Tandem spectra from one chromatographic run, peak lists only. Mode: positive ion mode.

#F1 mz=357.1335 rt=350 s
{"mass_to_charge": [355.1490,355.2542,262.9282,349.2266,237.8591,159.0129,212.9148,312.9304,296.0527,203.0234,234.8586,338.2239,142.9371,248.1156,299.9058], "rel_int": [999,486,394,331,266,239,218,213,200,171,158,139,131,108,84]}

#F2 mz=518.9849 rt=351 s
{"mass_to_charge": [498.5013,507.4985,440.9995,517.3136,507.9980,366.8583,479.7077,466.3428,381.8230,437.8435,455.1459,215.0607,265.1730,516.3564,367.2599,231.9157,353.1807,319.0052], "rel_int": [999,774,428,419,388,324,324,318,307,307,287,281,270,265,262,256,248,245]}

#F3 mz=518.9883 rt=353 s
{"mass_to_charge": [498.4920,508.0007,498.9835,507.4930,506.9585,395.4789,500.7944,513.6554,499.5041,485.2347,489.9288,146.0591,191.1183,208.9653,221.2382,517.3155,446.8367,210.9842], "rel_int": [999,701,613,593,400,396,383,377,350,331,331,314,308,301,298,291,272,262]}

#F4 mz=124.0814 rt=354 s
{"mass_to_charge": [88.9512], "rel_int": [999]}

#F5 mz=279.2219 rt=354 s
{"mass_to_charge": [95.0840,123.1171,246.1404,223.1659,205.1711,151.1466,181.1139,260.9257,267.9442,172.9525,202.9088,191.1354,261.1339,209.1492,109.0997,243.2027,277.1386,249.8779], "rel_int": [999,831,629,521,482,375,357,357,357,327,327,310,280,263,254,228,220,215]}

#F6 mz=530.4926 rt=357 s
{"mass_to_charge": [201.1187,357.8464,107.0906,498.4921,447.3397,233.0840,277.2231,434.9158,235.1573,519.5091,525.8079,428.1566,482.9613,99.0781,343.6662,466.8317,410.8376,515.9642], "rel_int": [999,999,929,929,877,860,808,799,773,765,765,738,730,704,704,704,695,686]}

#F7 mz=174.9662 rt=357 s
{"mass_to_charge": [156.9658,151.9357,134.0665,126.0673,157.1253], "rel_int": [999,832,753,701,587]}

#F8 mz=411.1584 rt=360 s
{"mass_to_charge": [393.1544,241.1462,342.9044,393.8754,109.0979,306.1931,162.0773,249.1445,290.1428,138.0527,354.8640,408.7039,386.8730,226.1765,278.8564,331.2161,350.8612,370.1905], "rel_int": [999,413,380,380,376,361,347,324,324,321,310,310,306,295,291,288,288,284]}

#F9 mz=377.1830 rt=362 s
{"mass_to_charge": [297.2430,232.8598,245.1332,298.2453,367.2015,139.0443,217.0804,329.8838,243.0947,270.0386,299.2563,335.1811,219.0723,237.8586,295.3699,375.2101,302.2115,361.8743], "rel_int": [999,272,252,205,205,201,199,175,171,171,171,165,160,160,158,156,152,141]}

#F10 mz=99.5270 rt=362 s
{"mass_to_charge": [90.5251,88.0221,99.5307], "rel_int": [999,630,585]}

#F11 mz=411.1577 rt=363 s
{"mass_to_charge": [305.2023,324.1942,331.2172,261.1729,215.0535,279.8842,323.8395,264.0905,400.8561,393.1490,403.2146,296.8456,237.2208,177.0742,401.3527,368.8929,295.1902,331.1770], "rel_int": [999,725,632,622,548,548,519,500,495,485,426,362,357,333,333,279,274,274]}

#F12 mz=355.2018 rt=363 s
{"mass_to_charge": [107.0694,353.2850,276.2888,290.9100,188.0372,200.9577,108.0702,329.2099,187.0262,314.0630,257.9376,353.2242,275.2758,329.9032,154.1936,232.7412,320.1865], "rel_int": [999,488,391,384,321,304,291,281,257,254,250,237,194,107,60,60,37]}

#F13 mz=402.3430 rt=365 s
{"mass_to_charge": [283.2631,284.2650,285.2666,241.1189,331.3844,360.3658,356.9295,283.0262,297.2892,164.0751,360.1779,383.1665,263.0859,269.0998,175.1435,388.8120,251.0308,285.9246], "rel_int": [999,183,53,20,18,17,17,15,15,14,14,14,13,13,13,11,10,10]}

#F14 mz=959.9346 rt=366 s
{"mass_to_charge": [297.1465,601.1500,728.8209,720.3172,101.0556,627.2256,147.1116,558.2690,467.4443,536.4006,813.9098,382.3500,419.2234,627.3810,131.0257,810.6436,351.2959,406.9099], "rel_int": [999,900,900,843,829,815,751,716,673,673,645,638,638,631,624,624,617,609]}

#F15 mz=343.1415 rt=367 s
{"mass_to_charge": [163.0734,164.0760,105.0308,285.1487,323.8815,302.0835,303.1470,125.0939,231.0180,207.0999,163.1109,341.1714,95.0152,185.2060,326.9763,301.1038,327.9545,285.8731], "rel_int": [999,151,130,56,49,47,44,44,43,41,37,35,34,32,30,30,27,25]}

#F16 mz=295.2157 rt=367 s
{"mass_to_charge": [277.2152,278.2223,107.0497,179.1560,219.1079,277.0003,259.2072,111.0766,279.2287,256.1205,249.2232], "rel_int": [999,281,159,154,133,115,109,105,90,61,53]}

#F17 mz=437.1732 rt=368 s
{"mass_to_charge": [419.1756,401.1751,365.1404,243.1625,331.2123,420.1886,274.1508,117.0687,195.9322,384.1551,421.1790,259.1516,280.1944,173.0940,277.0002,399.2169,255.2361,222.1130], "rel_int": [999,287,214,186,152,148,132,121,111,108,99,89,88,87,84,82,81,80]}

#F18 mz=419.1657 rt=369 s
{"mass_to_charge": [341.2689,383.1549,376.2018,399.2726,209.9502,240.9776,295.0179,369.8723,277.0127,355.2224,97.1053,403.1945,276.8851,284.8631,341.3393,359.8738,291.9161,222.9816], "rel_int": [999,348,269,226,211,190,184,174,170,156,153,149,146,144,140,140,137,130]}

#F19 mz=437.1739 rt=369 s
{"mass_to_charge": [419.1754,420.1750,401.1698,366.1500,365.1479,389.8503,421.1648,383.1517,376.8623,399.1878,246.0602,430.7446,277.0046,388.1551,321.0023,235.0049,277.1037,410.4232], "rel_int": [999,258,155,122,102,94,92,90,83,79,79,73,72,69,67,66,66,63]}

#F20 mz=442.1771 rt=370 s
{"mass_to_charge": [419.1746,437.1819,363.3096,439.1888,115.0793,226.9649,402.9254,440.1530,149.1306,358.3494,438.1955,439.1477,370.2114,269.0911,403.2046,342.1706,277.0073,420.1811], "rel_int": [999,527,426,406,373,341,337,324,321,318,308,295,291,279,279,269,265,256]}

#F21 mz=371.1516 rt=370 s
{"mass_to_charge": [190.9489,355.2219,343.8515,339.3987,305.1401,330.3924,348.2465,324.1758,330.1792,297.8326,334.3012,354.2338,337.9048,108.0523,369.0999,354.3222,339.6617,174.9987], "rel_int": [999,872,815,765,680,609,602,538,532,510,510,447,411,397,312,206,135,128]}

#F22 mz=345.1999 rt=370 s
{"mass_to_charge": [327.1995,278.0512,163.0784,241.0970,274.1777,307.1499,279.1985,334.4008,343.2605,329.2902,275.1702,178.0234,255.0549,335.2127,328.2046,327.2644,309.2001], "rel_int": [999,828,786,603,585,548,524,524,487,463,426,414,396,390,384,365,256]}

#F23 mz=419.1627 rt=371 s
{"mass_to_charge": [401.1629,365.1381,282.1341,298.9141,295.1198,262.0033,107.0853,370.8635,400.8635,191.1212,383.1575,320.2119,306.9059,402.2396,197.0431,222.9907,149.0368,401.1977], "rel_int": [999,828,455,416,397,385,354,354,334,327,323,319,315,315,311,311,303,295]}

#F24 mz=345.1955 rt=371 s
{"mass_to_charge": [157.1019,171.1134,105.0342,322.0201,91.0500,324.0413,245.0622,199.0472,327.1947,316.9202,328.1966], "rel_int": [999,711,675,598,570,486,471,422,345,338,232]}

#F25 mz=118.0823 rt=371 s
{"mass_to_charge": [118.0855,100.0267,114.1295], "rel_int": [999,77,20]}

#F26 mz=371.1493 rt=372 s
{"mass_to_charge": [369.1664,190.9568,261.8885,233.0812,147.1470,349.1617,281.2105,351.1708,369.3387,354.3309,147.0672,353.2121,263.0842,345.9717,352.1814,266.9191,185.0423,356.2808], "rel_int": [999,696,563,487,431,363,329,320,312,307,290,273,248,248,231,222,192,154]}

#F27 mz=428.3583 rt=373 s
{"mass_to_charge": [309.2784,310.2811,344.7031,309.3535,391.8478,275.1432,376.6937,185.0882,368.2034,132.1038,127.1244,312.3207,392.1774,228.0571,410.1865,369.1487,207.1769,426.0002], "rel_int": [999,299,31,29,27,26,26,25,24,24,23,21,21,20,19,19,19,19]}

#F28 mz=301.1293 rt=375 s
{"mass_to_charge": [184.9442,185.0778,211.9620,83.0200,262.9250,287.9192,171.1353,299.1774,249.2383,231.0508,263.2382,299.2015,151.1111,282.0826], "rel_int": [999,836,819,632,615,615,598,598,478,452,444,444,435,435]}

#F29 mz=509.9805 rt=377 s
{"mass_to_charge": [498.4898,429.3151,430.3121,331.2891,499.0860,312.1801,454.0052,133.0830,507.5101,494.1483,211.1031,222.1384,191.1903,508.2128,477.7488,508.3016,293.1503,439.2641], "rel_int": [999,904,618,404,365,361,348,332,299,296,292,289,283,273,270,270,250,243]}

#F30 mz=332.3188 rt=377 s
{"mass_to_charge": [240.2668,275.1469,109.0690,149.0616,239.2339,103.0357,245.1096,213.1176,273.9102,283.1482,210.9799,330.2013,277.1125,272.9216,165.1542,277.9510,277.8994], "rel_int": [999,491,421,395,391,373,360,352,352,352,313,308,243,230,83,78,52]}

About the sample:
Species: Homo sapiens
Instrument: maXis
Preparation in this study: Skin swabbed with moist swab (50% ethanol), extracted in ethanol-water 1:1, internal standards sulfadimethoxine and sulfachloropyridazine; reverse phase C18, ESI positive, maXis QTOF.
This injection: method: C18 reverse phase, ESI positive, maXis; clinical group: healthy; extract: ethanol-water 1:1; material: facial skin swab
Dataset: Shiseido skin samples
Tags: skin, beauty products
Repository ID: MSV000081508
